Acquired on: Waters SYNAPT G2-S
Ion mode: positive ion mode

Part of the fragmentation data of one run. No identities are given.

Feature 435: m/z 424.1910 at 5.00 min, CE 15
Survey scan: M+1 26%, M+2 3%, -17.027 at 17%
strong (>30%): 129.0725 185.0624 239.0566 180.1010 249.1432 214.0023 217.0238 205.0701 231.0749 109.9849

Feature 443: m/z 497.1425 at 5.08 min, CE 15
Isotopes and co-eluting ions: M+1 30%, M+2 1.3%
strong (>30%): 321.1108
medium (5-30%): 322.1151 322.1070
weak (<5%): 323.1850 347.2381 387.4073 365.0911 376.8769 415.8145

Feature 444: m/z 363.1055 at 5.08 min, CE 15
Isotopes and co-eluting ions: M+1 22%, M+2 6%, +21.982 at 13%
strong (>30%): 169.0438 188.0120 218.8985 217.9770 303.0807 165.0703 323.0459 248.8256 277.1741 284.0714

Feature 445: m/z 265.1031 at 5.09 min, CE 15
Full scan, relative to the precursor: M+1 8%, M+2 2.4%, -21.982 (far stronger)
strong (>30%): 265.1037 184.9912 105.0687
medium (5-30%): 213.0218 145.0651 248.0890 168.1088 119.0875 135.1196 193.0735

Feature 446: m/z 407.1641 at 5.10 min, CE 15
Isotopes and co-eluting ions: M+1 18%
strong (>30%): 233.0267
medium (5-30%): 159.0446 115.0561 233.1183 131.0504 199.0379 234.0304 202.0322 191.0186 145.0636

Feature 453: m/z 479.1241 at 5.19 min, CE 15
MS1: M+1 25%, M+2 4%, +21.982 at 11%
strong (>30%): 303.0899 153.0221 479.1240
medium (5-30%): 304.0948 165.0219 303.1203 305.0963 307.0918 286.0861
weak (<5%): 183.0389

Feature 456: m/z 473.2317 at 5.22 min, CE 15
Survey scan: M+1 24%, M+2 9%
strong (>30%): 473.2285 297.1656
medium (5-30%): 130.0866 297.1736 144.1017 299.0929 121.1025 251.1301 297.1595 298.1438

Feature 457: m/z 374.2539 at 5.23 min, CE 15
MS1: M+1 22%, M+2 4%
strong (>30%): 374.2562 374.2488 107.0857 297.1743 135.1187
medium (5-30%): 290.8969 153.1251 356.2636 136.1198 195.1415

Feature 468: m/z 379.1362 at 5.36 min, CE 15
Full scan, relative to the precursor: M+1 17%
strong (>30%): 379.1337 217.0812
medium (5-30%): 154.0673 235.1670 347.7697 175.0517 182.9083 313.1009 161.0182 361.3840

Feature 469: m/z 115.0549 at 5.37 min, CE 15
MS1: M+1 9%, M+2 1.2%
strong (>30%): 115.0568

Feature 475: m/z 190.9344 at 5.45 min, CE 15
strong (>30%): 109.9718 105.0720 164.0609 151.0521 132.9048 103.0558 108.9302 177.0657 133.9880 147.1185

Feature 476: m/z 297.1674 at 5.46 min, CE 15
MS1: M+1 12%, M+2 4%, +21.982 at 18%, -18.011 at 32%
strong (>30%): 238.0775 234.1821 185.0102 202.0329 173.0655 163.0083 162.0275 198.9392 205.9011 281.1319

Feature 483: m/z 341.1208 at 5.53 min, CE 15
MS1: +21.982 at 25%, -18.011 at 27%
strong (>30%): 116.0584 273.9628 232.1286 216.1006 290.9186 212.8608 273.1673 273.1614 240.0842 254.0319

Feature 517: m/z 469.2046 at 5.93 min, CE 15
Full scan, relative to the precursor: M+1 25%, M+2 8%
strong (>30%): 316.1205 278.1759 165.0907 295.1905 293.1710 296.1258 295.1523 316.1284
medium (5-30%): 294.1725 294.1448

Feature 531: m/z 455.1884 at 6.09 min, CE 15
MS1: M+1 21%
strong (>30%): 279.1583
medium (5-30%): 279.1950 281.1718 280.1610 455.1836 455.1946 281.1656 278.1694 194.1474 278.1829

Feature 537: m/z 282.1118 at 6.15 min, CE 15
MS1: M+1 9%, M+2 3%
strong (>30%): 105.0703 167.0700 149.0984 129.0695 117.0715 181.0877 118.0723 109.1010 118.0767 188.0973

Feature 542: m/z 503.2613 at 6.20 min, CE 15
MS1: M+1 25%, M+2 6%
strong (>30%): 503.2615
weak (<5%): 295.2059 171.1153 313.2209 329.2084 267.2095 253.1937 295.1986 326.1408 301.2115

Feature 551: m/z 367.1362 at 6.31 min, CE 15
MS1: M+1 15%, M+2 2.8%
strong (>30%): 203.0708
medium (5-30%): 288.1598 137.0606 115.0550 204.0752 171.0452 160.0507 143.0503 175.0759
weak (<5%): 289.1633

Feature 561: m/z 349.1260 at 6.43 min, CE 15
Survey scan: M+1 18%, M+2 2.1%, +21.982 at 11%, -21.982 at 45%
strong (>30%): 105.0729 119.0865 149.0955 159.0936 150.9697 107.0490 149.9985 159.1170 133.1058 142.0785

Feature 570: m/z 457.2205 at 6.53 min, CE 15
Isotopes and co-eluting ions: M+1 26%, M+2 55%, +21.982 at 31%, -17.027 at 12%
strong (>30%): 281.1728 283.1881
medium (5-30%): 282.1748 227.1789 284.1894
weak (<5%): 263.1391 107.0860 223.1134 441.1454 321.1797

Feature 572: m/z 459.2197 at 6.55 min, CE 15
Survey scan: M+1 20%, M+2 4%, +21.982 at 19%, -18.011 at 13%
strong (>30%): 283.1874
medium (5-30%): 287.1602 459.2205 283.0866 265.1599 282.1751 283.7616 287.0995
weak (<5%): 283.2297 284.1888

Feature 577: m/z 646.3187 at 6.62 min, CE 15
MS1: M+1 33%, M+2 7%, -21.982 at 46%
strong (>30%): 470.2882
medium (5-30%): 471.2907 646.3171 471.3078 472.3054
weak (<5%): 473.3215 274.1410 379.2985 198.0575 305.1422

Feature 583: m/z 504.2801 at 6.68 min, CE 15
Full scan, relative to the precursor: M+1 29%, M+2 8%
strong (>30%): 329.1722 328.1881
medium (5-30%): 330.1758
weak (<5%): 227.0691 331.2191 331.1886 169.0666 281.1736 504.2832

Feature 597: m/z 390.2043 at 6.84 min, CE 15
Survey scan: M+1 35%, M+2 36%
strong (>30%): 119.0882 229.0885 201.0909 291.1624 141.0733 169.0623 355.2679 159.1162 149.0221 209.1362

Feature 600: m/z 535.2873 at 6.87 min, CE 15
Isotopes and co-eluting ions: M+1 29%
strong (>30%): 359.2563
medium (5-30%): 360.2579 535.2863 361.2317 361.2391 324.2894 359.2212
weak (<5%): 361.2620 342.2992 361.2007

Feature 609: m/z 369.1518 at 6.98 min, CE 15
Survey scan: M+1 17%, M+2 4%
strong (>30%): 121.0284 169.1023 183.1182 175.0732 222.0353 263.1328 353.2520 319.2011 139.0403 198.8419

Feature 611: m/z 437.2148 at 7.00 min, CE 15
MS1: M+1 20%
strong (>30%): 437.2140 261.1833
medium (5-30%): 209.1173 367.1413 265.1776 262.1860 223.1333 263.1633 263.0940 199.0272

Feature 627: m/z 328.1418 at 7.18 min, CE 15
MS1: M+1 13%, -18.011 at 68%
strong (>30%): 248.1131 208.1003 186.0944 128.0620 260.7414 201.1658 145.1001 245.1159 173.1345 143.0858

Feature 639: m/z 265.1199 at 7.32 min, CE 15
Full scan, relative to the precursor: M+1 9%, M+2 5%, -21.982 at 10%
strong (>30%): 165.0617 251.0724 110.9790 166.0772 167.0410 203.0609 165.0221 119.0192 199.1125 235.1291

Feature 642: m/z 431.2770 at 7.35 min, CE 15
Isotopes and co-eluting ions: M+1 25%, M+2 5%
strong (>30%): 431.2764
weak (<5%): 255.2108 105.0719 135.1178 414.2688 393.2085 232.0310 155.0873 347.1522 284.2331

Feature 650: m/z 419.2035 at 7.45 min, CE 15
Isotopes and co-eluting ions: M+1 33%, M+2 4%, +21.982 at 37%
strong (>30%): 419.2034 119.0861
medium (5-30%): 299.0735 225.0427 109.0925 159.9687 217.0314 175.1095 179.0858 181.1051

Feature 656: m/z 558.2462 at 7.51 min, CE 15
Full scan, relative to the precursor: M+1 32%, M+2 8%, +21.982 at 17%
strong (>30%): 438.2978 142.9393
medium (5-30%): 460.2812 439.3059 439.2972 558.2448
weak (<5%): 461.2799 440.3054 440.2918 291.1191

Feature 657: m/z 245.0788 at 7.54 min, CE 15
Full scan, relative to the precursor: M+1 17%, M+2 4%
strong (>30%): 184.1207 201.1529 200.9376 198.0132 149.0365 147.0442 165.0721 103.0543 114.0678 141.0698

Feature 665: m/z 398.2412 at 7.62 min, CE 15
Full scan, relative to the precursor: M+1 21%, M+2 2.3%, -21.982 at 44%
strong (>30%): 398.2411
weak (<5%): 398.3240

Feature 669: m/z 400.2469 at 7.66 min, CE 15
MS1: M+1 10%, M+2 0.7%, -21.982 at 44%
strong (>30%): 400.2472
medium (5-30%): 187.1125 382.2517 240.8777 351.8903 131.0501 137.1166 151.0759 381.2914
weak (<5%): 271.0820

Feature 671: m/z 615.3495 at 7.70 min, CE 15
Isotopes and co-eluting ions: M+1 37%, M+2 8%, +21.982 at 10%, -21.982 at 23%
strong (>30%): 615.3540 338.3044 443.3484
medium (5-30%): 313.1040 397.1572 531.2878 173.1379 439.3247 504.7288 181.0166

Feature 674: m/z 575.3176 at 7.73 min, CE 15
strong (>30%): 442.8040 299.0533 415.0208 447.1599 300.9066 455.3415 346.7875 403.3145 158.9649 239.1141

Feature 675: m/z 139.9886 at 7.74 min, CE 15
strong (>30%): 140.0677

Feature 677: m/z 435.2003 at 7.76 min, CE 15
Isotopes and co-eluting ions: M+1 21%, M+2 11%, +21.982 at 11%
strong (>30%): 343.2619 159.1947 259.1665 417.4868 298.8027 392.8390 232.2828 299.9160 290.3197 379.0187

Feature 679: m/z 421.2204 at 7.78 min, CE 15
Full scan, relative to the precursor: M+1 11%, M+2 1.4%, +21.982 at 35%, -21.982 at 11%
strong (>30%): 149.0953 123.9997 149.1269 205.0576 149.1365 163.0036 218.0334 267.0936 381.0943 209.0903

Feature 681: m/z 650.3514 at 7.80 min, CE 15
strong (>30%): 650.3542
medium (5-30%): 411.3187 439.1052 310.8388 425.4825 496.1194 580.1176 398.7933 640.2244 529.8615

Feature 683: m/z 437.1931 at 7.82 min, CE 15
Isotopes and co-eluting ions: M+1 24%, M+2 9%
strong (>30%): 437.1946
medium (5-30%): 292.2421 371.1183 361.2856 227.2593 153.0369 155.8082 334.2403 369.7897 157.0257

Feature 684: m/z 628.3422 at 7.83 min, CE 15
strong (>30%): 628.3436
weak (<5%): 510.2634 511.2687 182.9744 511.0479 376.9716 183.8357 527.3307 419.2280 437.3210

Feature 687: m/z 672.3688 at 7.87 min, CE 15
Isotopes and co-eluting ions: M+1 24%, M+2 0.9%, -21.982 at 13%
strong (>30%): 504.6838 511.2622 510.2661 650.0278 512.7714 513.2714 625.8665 403.9290 499.3941 130.0900

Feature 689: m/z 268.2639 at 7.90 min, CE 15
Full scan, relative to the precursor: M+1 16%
strong (>30%): 268.2659 268.2605 145.9469 131.8320 176.9117 193.1534 220.2465 128.0719 166.1419 174.8653

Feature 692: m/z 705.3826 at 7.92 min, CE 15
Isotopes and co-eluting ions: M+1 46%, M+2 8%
strong (>30%): 546.8740 307.8642 521.2596 648.1302 489.9382 474.3248 444.2260 656.1705 670.6656 393.8199

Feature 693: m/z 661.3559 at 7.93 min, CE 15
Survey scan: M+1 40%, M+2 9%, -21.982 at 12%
strong (>30%): 603.6719 544.3895 288.8764 306.8593 135.0028 468.6915 450.9212 512.3667 308.1264 608.2158

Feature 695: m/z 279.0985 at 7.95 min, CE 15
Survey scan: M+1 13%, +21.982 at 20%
strong (>30%): 156.9839 220.8102 204.7685 134.0985 237.9899 275.7095 141.8528 184.8335 169.0774 183.0906

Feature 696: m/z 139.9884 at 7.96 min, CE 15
strong (>30%): 115.0563 120.2420 123.6798

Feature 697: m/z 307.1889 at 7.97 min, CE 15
strong (>30%): 109.0659 220.0800 116.0634 169.0880 270.3377 151.0976 122.9738 241.1751 263.0194 116.9586

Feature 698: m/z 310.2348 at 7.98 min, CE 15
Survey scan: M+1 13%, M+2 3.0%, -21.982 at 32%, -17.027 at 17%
strong (>30%): 132.8570 126.9857 181.8145 134.9713 148.0732 197.0425 205.0027 271.1430

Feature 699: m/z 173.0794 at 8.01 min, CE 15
strong (>30%): 158.0944 173.0776 121.0488 133.0636 143.0859 145.1256 132.0791 159.1048 145.0881 130.0654

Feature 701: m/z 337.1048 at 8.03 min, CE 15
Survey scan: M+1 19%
strong (>30%): 278.7270 198.8910 137.0799 253.9075 147.8846 337.1023 311.9491 184.1238 207.8325 265.2090

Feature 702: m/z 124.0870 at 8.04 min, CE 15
strong (>30%): 104.2057 124.0863

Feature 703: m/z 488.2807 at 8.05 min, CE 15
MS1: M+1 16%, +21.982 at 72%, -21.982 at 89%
strong (>30%): 148.0051
medium (5-30%): 297.1666 320.2627 431.7559 460.7714 289.1289 339.1660 488.2821 315.1210 330.0774

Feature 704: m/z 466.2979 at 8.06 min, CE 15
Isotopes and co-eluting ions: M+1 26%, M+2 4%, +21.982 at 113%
strong (>30%): 149.1372 341.2827 244.1129 286.0120 201.1232 224.9089 466.2926 105.0712 363.8481 244.8539

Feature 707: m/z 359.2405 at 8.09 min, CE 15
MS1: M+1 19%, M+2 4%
strong (>30%): 359.2403
weak (<5%): 226.0001 326.3019 252.1288 106.1126 185.1745 319.0630 341.2852 317.2621 289.1606

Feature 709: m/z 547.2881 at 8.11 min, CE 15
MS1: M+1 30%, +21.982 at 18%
strong (>30%): 457.1714 497.4970 330.8466 387.0849 273.0987 452.5166 184.8879 373.2259 218.0892 117.0248

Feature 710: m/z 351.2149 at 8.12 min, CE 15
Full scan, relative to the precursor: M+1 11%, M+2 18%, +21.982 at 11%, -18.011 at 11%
strong (>30%): 243.0596 310.1871 198.1469 305.7155 249.1180 123.0464 260.2122 216.0847 247.0429 219.1717

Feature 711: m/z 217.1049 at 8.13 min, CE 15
strong (>30%): 136.0245 178.0765 202.0702 202.0795 173.0794 115.0510 103.0536 147.0682 175.1471 190.0645

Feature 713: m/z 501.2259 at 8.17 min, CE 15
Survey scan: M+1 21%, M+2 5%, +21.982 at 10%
strong (>30%): 397.1620 397.1723 282.8775 461.2874 142.9412 459.2388 387.2891 224.0232 121.9923 483.3678

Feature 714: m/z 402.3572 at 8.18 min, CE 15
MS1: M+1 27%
strong (>30%): 283.2623 284.2669 120.0822 283.2677 285.2729 283.2539 149.1295 121.0329 222.0553 284.2590

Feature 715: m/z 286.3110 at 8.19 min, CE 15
strong (>30%): 141.0718 164.9333 105.0710 224.1017 221.0855 227.2040
medium (5-30%): 126.9704 200.8707

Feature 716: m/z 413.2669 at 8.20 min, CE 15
strong (>30%): 332.2490 302.8929 320.2000 136.0847 282.8788 295.1994 341.2931 297.1056 221.0173 333.1485

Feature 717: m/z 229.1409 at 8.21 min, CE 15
strong (>30%): 173.1091 221.1565 100.9566 170.0616 146.0971 135.0938 117.0715 145.1028 196.9150

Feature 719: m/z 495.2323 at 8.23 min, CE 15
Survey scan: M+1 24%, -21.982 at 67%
strong (>30%): 495.2312
medium (5-30%): 420.6668
weak (<5%): 105.0967 253.2099 174.0809 256.1564 345.9288 475.1553 179.9858 252.0107

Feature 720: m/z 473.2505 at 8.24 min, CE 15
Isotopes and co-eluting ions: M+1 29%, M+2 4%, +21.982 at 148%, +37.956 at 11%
strong (>30%): 473.2493 407.4188 411.2930 289.2085 453.3924 199.0187 222.9420 417.2585 433.1773 318.1465

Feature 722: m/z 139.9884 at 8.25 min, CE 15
strong (>30%): 125.9060

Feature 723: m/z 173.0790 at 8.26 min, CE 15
strong (>30%): 132.0545 104.0527 160.1009 142.0760 158.0973 147.1013 146.0987 145.0857

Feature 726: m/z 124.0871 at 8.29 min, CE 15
strong (>30%): 124.0860 117.2197

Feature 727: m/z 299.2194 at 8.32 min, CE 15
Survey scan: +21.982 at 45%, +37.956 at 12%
strong (>30%): 107.0863 179.1075 131.0854 145.0663 160.0873 196.0983 206.0631 190.1596 215.0873 159.1168

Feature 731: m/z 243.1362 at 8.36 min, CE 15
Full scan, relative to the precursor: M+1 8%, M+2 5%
strong (>30%): 163.7966 217.1562 230.8859 188.9179 235.1070 212.0653 230.8936 201.1144 140.0663 143.9759

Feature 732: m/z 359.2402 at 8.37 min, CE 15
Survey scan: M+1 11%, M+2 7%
strong (>30%): 359.2416
medium (5-30%): 258.2420
weak (<5%): 316.7695 305.7532 267.0522 297.8226 308.1777 327.6992 130.0030 345.0387

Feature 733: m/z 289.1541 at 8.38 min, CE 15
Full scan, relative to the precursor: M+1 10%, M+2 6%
strong (>30%): 142.9087 189.1273 151.1241 177.9845 199.1328 249.0273 192.0665 175.1110 249.0475 160.1143

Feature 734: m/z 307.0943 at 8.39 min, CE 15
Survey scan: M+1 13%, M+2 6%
strong (>30%): 237.0543 146.0719 261.9005 248.1262 191.7780 159.1075 221.0971 278.1010 138.0059 292.1396

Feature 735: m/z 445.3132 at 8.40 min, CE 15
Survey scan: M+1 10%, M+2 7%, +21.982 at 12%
strong (>30%): 445.3107 249.1265 369.2980 327.1702 363.0987 224.0265 329.1946 248.1135 217.0713 391.2003

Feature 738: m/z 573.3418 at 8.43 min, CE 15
strong (>30%): 573.3403
medium (5-30%): 176.0754 404.9894 384.1239 389.9409 530.7982 355.9950 541.8085 330.9063 316.1466

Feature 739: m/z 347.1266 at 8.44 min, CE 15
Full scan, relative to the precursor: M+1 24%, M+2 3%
strong (>30%): 289.1936 243.1252 309.2076 193.1624 182.1911 115.0589 331.2619 301.2131 188.8020 309.1651

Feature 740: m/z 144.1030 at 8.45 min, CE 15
strong (>30%): 144.1042 132.0816 101.1093

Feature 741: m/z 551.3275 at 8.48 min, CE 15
strong (>30%): 183.0797 551.3237 406.1788 493.1110 115.0589 377.0099 354.8213 276.8353 459.8612
medium (5-30%): 184.8880

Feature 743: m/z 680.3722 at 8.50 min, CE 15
strong (>30%): 680.3738
weak (<5%): 463.2551 493.2763 353.1865 252.3127 590.3291 508.2791 271.1535 507.2880 376.7814

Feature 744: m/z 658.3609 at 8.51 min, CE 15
strong (>30%): 658.3594
weak (<5%): 551.3071 419.2249 243.1180 491.2320 184.8902 463.2434 655.8743 380.8260 656.6155

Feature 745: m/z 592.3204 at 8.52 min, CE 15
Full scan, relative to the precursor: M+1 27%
strong (>30%): 592.3209
medium (5-30%): 375.1978
weak (<5%): 287.1442 427.2191 479.2446 567.2924 514.8417 243.1226 125.0560 567.0459

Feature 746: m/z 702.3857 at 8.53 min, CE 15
strong (>30%): 702.3883 636.3427 636.3545 476.4019 424.2307 432.7542 668.1780
medium (5-30%): 694.4240 158.9589 594.8193

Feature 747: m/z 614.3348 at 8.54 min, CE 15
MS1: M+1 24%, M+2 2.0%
strong (>30%): 614.3344
weak (<5%): 567.2990 595.3343 419.2238 441.2354 607.8291 463.2607 548.4048 471.0557 611.3137

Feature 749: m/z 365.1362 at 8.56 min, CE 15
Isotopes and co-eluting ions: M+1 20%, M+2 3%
strong (>30%): 365.1360
weak (<5%): 228.0391 315.3423 160.9207 325.8897 280.0921 215.8678 101.1258 185.1803 249.1766

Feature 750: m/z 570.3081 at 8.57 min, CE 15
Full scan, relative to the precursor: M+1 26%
strong (>30%): 570.3091
weak (<5%): 405.2088 243.1212 383.1969 516.9711 228.8445 258.9398 375.2006 564.3387 436.2292

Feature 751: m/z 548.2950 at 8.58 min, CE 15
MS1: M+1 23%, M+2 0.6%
strong (>30%): 548.2941
weak (<5%): 359.1993 287.1428 424.3419 393.8287 301.0622 308.8134 361.1879 468.2513 374.7326

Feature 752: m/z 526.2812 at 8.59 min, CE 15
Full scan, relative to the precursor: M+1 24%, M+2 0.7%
strong (>30%): 526.2816
weak (<5%): 507.2755 184.8891 271.1488 331.1809 465.4914 140.0675 486.8642 442.1048 373.2383

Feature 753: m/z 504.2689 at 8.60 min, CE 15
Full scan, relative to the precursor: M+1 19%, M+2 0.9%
strong (>30%): 504.2687
weak (<5%): 331.1702 397.1012 403.2306 105.0724 394.7394 304.8588 396.3720 171.0635 229.1050

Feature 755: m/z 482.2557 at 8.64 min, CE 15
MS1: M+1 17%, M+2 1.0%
strong (>30%): 148.0858 474.4320 451.2422 480.5830 337.1034 446.7824 300.8896 387.8079 185.1916 464.2776

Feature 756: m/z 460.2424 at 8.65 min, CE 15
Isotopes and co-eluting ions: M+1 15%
strong (>30%): 428.9926 184.8900 359.2281 322.8674 375.1960 128.9563 299.1825 403.2525 443.7985 234.9001

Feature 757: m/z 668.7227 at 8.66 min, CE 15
strong (>30%): 625.0182 151.0818 215.9879 630.2020 147.0790 147.0842 552.3122 474.7301 272.1611 525.7312

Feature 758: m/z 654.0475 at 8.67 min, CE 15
strong (>30%): 624.6942 654.0486 610.0284 454.8801 360.8331 400.7380 613.8990 261.1012 289.1481 625.8732

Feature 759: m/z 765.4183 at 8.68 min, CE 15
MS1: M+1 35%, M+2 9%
strong (>30%): 765.4224
medium (5-30%): 474.5189 312.8760 341.0345 748.1378 426.8317 540.3167 548.7762 706.0208 484.7512

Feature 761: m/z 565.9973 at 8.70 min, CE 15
strong (>30%): 565.9961
medium (5-30%): 529.2941
weak (<5%): 522.3132 223.8045 463.3656 481.9671 524.1304 535.0759 321.3775 427.2287

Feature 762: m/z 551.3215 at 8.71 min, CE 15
strong (>30%): 551.3202
weak (<5%): 544.4348 523.1287 546.5750 462.7348 432.2489 271.1562 508.1083 147.0023 332.8435

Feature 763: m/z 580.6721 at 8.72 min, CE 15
strong (>30%): 580.6723
medium (5-30%): 536.9770 537.3151 411.1100 531.9734 361.1828 226.9511 504.2559 179.1781 468.2173

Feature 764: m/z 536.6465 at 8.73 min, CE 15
strong (>30%): 536.6434 536.6545
medium (5-30%): 186.9167 493.2647 357.1534
weak (<5%): 305.8626 516.9641 191.0378 282.0529 215.0925

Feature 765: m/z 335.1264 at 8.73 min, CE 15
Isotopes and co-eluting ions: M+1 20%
strong (>30%): 335.1245 134.0185 133.1031
